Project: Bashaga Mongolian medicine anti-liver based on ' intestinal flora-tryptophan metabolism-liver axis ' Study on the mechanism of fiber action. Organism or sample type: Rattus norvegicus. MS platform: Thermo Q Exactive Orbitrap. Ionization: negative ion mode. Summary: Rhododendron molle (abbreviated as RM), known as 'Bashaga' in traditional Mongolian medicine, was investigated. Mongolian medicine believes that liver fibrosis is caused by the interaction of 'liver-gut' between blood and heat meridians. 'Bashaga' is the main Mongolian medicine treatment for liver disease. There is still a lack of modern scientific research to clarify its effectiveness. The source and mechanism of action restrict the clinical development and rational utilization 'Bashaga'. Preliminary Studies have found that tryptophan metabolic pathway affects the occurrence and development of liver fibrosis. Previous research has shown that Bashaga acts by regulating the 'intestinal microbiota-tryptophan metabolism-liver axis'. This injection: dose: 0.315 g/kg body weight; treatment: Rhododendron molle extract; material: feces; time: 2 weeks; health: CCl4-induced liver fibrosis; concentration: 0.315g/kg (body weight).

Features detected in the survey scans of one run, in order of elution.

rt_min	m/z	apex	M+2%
0.12	311.8516	6.0e4	-
0.74	116.9239	3.8e4	-
0.78	249.8916	6.1e4	-
0.81	116.9312	4.7e4	-
0.96	307.8556	2.4e5	-
0.96	116.9232	4.6e4	-
0.96	420.8139	4.3e4	-
0.99	245.9027	6.5e4	-
1.03	102.9474	1.1e5	-
1.10	230.9082	4.3e5	-
1.10	292.8959	3.8e5	-
1.10	164.9339	2.4e5	-
1.10	323.8988	1.3e5	-
1.10	309.8858	1.1e5	-
1.10	308.9051	1.1e5	-
1.10	320.8859	9.8e4	-
1.10	136.9388	9.5e4	-
1.10	294.8928	9.2e4	-
1.10	201.8928	9.1e4	-
1.14	533.8881	4.3e5	46
1.14	156.9617	3.9e5	-
1.14	184.9024	3.4e5	-
1.14	132.9800	3.1e5	-
1.14	344.8889	2.6e5	-
1.14	321.8977	2.2e5	-
1.14	443.9092	2.2e5	-
1.14	503.8661	2.1e5	-
1.14	314.8609	2.0e5	-
1.14	276.9137	2.0e5	-
1.14	434.8661	1.8e5	-
1.14	231.9156	1.6e5	-
1.14	459.8702	1.6e5	-
1.14	286.9206	9.9e4	-
1.14	294.8798	9.7e4	-
1.14	142.9824	9.0e4	-
1.14	280.9123	7.0e4	-
1.14	265.8771	6.7e4	-
1.17	602.8820	6.4e5	-
1.17	427.9196	6.3e5	-
1.17	542.8963	5.9e5	-
